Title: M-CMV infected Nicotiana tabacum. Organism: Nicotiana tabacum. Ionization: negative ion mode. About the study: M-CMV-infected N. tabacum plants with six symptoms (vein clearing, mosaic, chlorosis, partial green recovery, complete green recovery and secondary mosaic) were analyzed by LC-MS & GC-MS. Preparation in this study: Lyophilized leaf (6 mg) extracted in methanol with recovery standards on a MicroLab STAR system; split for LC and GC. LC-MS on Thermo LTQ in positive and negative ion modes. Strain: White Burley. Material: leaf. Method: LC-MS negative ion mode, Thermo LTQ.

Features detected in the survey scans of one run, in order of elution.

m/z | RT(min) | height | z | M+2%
559.5 | 5.16 | 7.0e2 | - | -
372.4 | 5.16 | 6.8e2 | - | -
212.3 | 5.17 | 1.1e3 | - | -
414.6 | 5.17 | 1.0e3 | - | -
550.6 | 5.17 | 9.7e2 | - | -
897.0 | 5.17 | 9.6e2 | - | -
924.5 | 5.17 | 8.2e2 | - | -
713.3 | 5.17 | 6.7e2 | - | -
611.4 | 5.17 | 5.7e2 | - | -
531.6 | 5.17 | 5.6e2 | - | -
381.4 | 5.18 | 3.2e3 | - | -
882.1 | 5.18 | 3.0e3 | - | -
362.4 | 5.18 | 1.2e3 | - | -
631.5 | 5.18 | 8.5e2 | - | -
530.7 | 5.18 | 8.1e2 | - | -
787.9 | 5.19 | 2.3e3 | - | -
363.2 | 5.19 | 2.0e3 | - | -
613.5 | 5.19 | 1.7e3 | - | -
268.4 | 5.19 | 1.6e3 | - | -
364.3 | 5.19 | 1.2e3 | - | -
276.4 | 5.19 | 1.1e3 | - | -
388.6 | 5.19 | 1.1e3 | - | -
649.5 | 5.19 | 9.6e2 | - | -
774.6 | 5.19 | 6.4e2 | - | -
848.3 | 5.19 | 5.3e2 | - | -
382.4 | 5.20 | 1.5e3 | - | -
487.4 | 5.20 | 8.5e2 | - | -
925.6 | 5.20 | 7.6e2 | - | -
261.2 | 5.20 | 7.4e2 | - | -
921.4 | 5.21 | 4.2e3 | 1 | -
290.4 | 5.21 | 2.9e3 | - | -
460.5 | 5.21 | 2.3e3 | - | -
672.5 | 5.21 | 1.3e3 | - | -
479.4 | 5.21 | 9.8e2 | - | -
670.7 | 5.21 | 8.2e2 | - | -
713.6 | 5.21 | 6.7e2 | - | -
896.5 | 5.21 | 5.9e2 | - | -
895.4 | 5.21 | 5.1e2 | - | -
395.3 | 5.21 | 3.7e3 | 1 | -
691.5 | 5.21 | 3.4e3 | 1 | 21
